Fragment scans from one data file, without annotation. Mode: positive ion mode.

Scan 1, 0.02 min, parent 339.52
mz[184.06]=4
mz[198.07]=5
mz[212.11]=8
mz[226.20]=6
mz[240.11]=6
mz[254.16]=6
mz[303.32]=52
mz[304.31]=16
mz[321.23]=100
mz[322.26]=28

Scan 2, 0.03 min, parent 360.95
mz[180.91]=26
mz[213.46]=9
mz[245.14]=40
mz[256.34]=14
mz[271.01]=13
mz[300.82]=61
mz[319.99]=9
mz[324.92]=100
mz[337.89]=30
mz[342.77]=14

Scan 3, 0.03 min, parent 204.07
mz[73.84]=29
mz[112.80]=55
mz[129.00]=48
mz[135.00]=18
mz[142.95]=79
mz[144.06]=20
mz[175.13]=17
mz[183.01]=17
mz[184.90]=100
mz[186.00]=83

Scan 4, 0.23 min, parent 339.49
mz[198.15]=6
mz[212.11]=7
mz[226.12]=6
mz[240.19]=6
mz[254.18]=7
mz[268.24]=5
mz[303.26]=49
mz[304.27]=15
mz[321.20]=100
mz[322.24]=32

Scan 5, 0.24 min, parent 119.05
mz[57.83]=21
mz[58.86]=15
mz[71.87]=100
mz[72.84]=7
mz[99.94]=10
mz[100.84]=3

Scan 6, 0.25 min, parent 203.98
mz[73.93]=32
mz[112.95]=41
mz[129.03]=30
mz[134.80]=39
mz[142.96]=69
mz[143.98]=15
mz[146.94]=15
mz[156.91]=20
mz[184.94]=100
mz[185.96]=48

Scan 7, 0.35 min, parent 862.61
mz[564.26]=5
mz[647.30]=6
mz[813.39]=48
mz[814.44]=7
mz[825.37]=6
mz[831.55]=5
mz[833.41]=39
mz[843.46]=100
mz[844.47]=14
mz[845.40]=5

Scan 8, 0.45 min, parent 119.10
mz[57.83]=39
mz[58.84]=26
mz[71.83]=100
mz[72.85]=9
mz[99.93]=16
mz[100.84]=4

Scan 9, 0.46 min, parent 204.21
mz[73.84]=31
mz[112.86]=44
mz[129.01]=12
mz[131.93]=10
mz[134.83]=11
mz[142.90]=53
mz[143.94]=7
mz[184.94]=100
mz[186.02]=37
mz[187.00]=12

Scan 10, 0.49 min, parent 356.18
mz[130.13]=20
mz[146.97]=36
mz[266.97]=29
mz[284.87]=54
mz[285.98]=37
mz[286.94]=44
mz[308.93]=20
mz[311.07]=31
mz[337.22]=79
mz[338.16]=100

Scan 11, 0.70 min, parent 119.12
mz[57.84]=61
mz[58.85]=50
mz[59.93]=2
mz[71.80]=100
mz[72.94]=8
mz[90.77]=2
mz[99.89]=24
mz[100.84]=7

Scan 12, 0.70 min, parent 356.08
mz[164.89]=42
mz[267.10]=65
mz[284.92]=62
mz[287.01]=40
mz[288.97]=32
mz[295.00]=20
mz[311.06]=26
mz[337.07]=100
mz[338.07]=30
mz[339.01]=25

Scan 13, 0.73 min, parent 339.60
mz[198.09]=5
mz[212.16]=6
mz[226.14]=6
mz[240.16]=8
mz[254.16]=7
mz[268.21]=6
mz[303.23]=49
mz[304.26]=17
mz[321.27]=100
mz[322.23]=32

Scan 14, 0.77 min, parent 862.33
mz[564.20]=5
mz[647.33]=7
mz[813.42]=41
mz[825.53]=7
mz[831.51]=6
mz[833.42]=39
mz[834.47]=5
mz[843.38]=100
mz[844.39]=13
mz[845.49]=5

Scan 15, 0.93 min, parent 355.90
mz[164.93]=42
mz[267.05]=53
mz[285.00]=75
mz[286.99]=69
mz[288.80]=26
mz[295.08]=38
mz[304.94]=30
mz[308.91]=28
mz[337.08]=100
mz[338.17]=48

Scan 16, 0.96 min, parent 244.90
mz[119.94]=25
mz[146.96]=11
mz[175.89]=12
mz[181.02]=34
mz[200.06]=14
mz[217.02]=60
mz[226.10]=100
mz[227.05]=81
mz[228.96]=13
mz[229.94]=31

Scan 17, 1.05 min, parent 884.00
mz[835.50]=9
mz[837.37]=3
mz[853.48]=11
mz[854.45]=2
mz[860.52]=3
mz[864.25]=5
mz[864.86]=7
mz[865.46]=100
mz[866.53]=19
mz[867.45]=2

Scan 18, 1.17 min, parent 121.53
mz[58.94]=9
mz[74.95]=10
mz[78.95]=17
mz[88.76]=19
mz[92.99]=100
mz[93.96]=14
mz[102.98]=70
mz[103.87]=38
mz[104.97]=26
mz[109.90]=18

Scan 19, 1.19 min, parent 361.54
mz[180.92]=48
mz[213.96]=33
mz[240.88]=17
mz[245.11]=39
mz[270.96]=23
mz[300.73]=100
mz[324.92]=55
mz[326.03]=31
mz[337.65]=21
mz[342.94]=24

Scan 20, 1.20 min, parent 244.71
mz[120.01]=24
mz[175.93]=16
mz[176.83]=8
mz[181.00]=37
mz[199.93]=8
mz[217.02]=47
mz[226.09]=100
mz[226.96]=65
mz[228.96]=19
mz[230.01]=22

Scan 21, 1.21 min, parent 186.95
mz[81.99]=12
mz[112.88]=12
mz[126.89]=13
mz[130.06]=63
mz[140.04]=9
mz[145.01]=12
mz[158.06]=11
mz[158.99]=11
mz[167.94]=70
mz[168.95]=100

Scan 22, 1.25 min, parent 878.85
mz[663.34]=9
mz[829.42]=47
mz[830.52]=11
mz[841.40]=6
mz[847.40]=13
mz[849.37]=27
mz[850.37]=7
mz[859.39]=100
mz[860.38]=22
mz[861.44]=4

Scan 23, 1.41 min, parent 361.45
mz[180.91]=53
mz[213.88]=43
mz[245.12]=44
mz[270.67]=31
mz[300.83]=64
mz[322.92]=23
mz[324.95]=100
mz[326.01]=26
mz[338.22]=32
mz[342.23]=20

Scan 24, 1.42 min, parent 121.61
mz[74.91]=13
mz[78.80]=13
mz[88.89]=11
mz[92.96]=57
mz[94.00]=21
mz[102.88]=54
mz[103.83]=100
mz[104.98]=29
mz[109.81]=44
mz[112.29]=8

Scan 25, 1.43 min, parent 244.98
mz[119.87]=34
mz[181.04]=47
mz[198.02]=14
mz[199.99]=18
mz[217.04]=65
mz[226.09]=100
mz[227.00]=94
mz[228.01]=13
mz[229.01]=24
mz[229.99]=37

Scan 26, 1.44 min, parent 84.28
mz[54.85]=33
mz[55.85]=34
mz[56.93]=46
mz[62.90]=27
mz[66.89]=18
mz[71.79]=100
mz[72.36]=12
mz[75.02]=13
mz[80.75]=63

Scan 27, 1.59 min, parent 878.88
mz[580.31]=5
mz[663.20]=7
mz[829.33]=55
mz[830.39]=13
mz[841.46]=6
mz[847.34]=24
mz[849.28]=30
mz[850.52]=5
mz[859.34]=100
mz[860.39]=29

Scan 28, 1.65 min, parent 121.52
mz[58.91]=8
mz[78.97]=14
mz[88.92]=22
mz[92.84]=100
mz[93.99]=8
mz[102.86]=67
mz[103.96]=23
mz[104.97]=15
mz[109.90]=19
mz[112.49]=10

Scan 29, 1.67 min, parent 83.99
mz[54.88]=100
mz[55.98]=34
mz[62.92]=8
mz[71.80]=49
mz[72.41]=21
mz[80.90]=30
mz[81.45]=2

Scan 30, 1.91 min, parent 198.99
mz[144.94]=2
mz[154.01]=6
mz[162.89]=23
mz[170.00]=3
mz[179.93]=100
mz[180.94]=16

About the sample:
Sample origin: Streptomyces roseosporus
Mass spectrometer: LTQ FT
Material: colony on agar
Time: day 4
Treatment: actinobacterial signaling metabolite (HYM)
Extract: polar
Medium: agar medium
Method: nanoDESI-MS, LTQ FT
Study: Streptomyces roseosporus vs. bacterial signaling metabolite
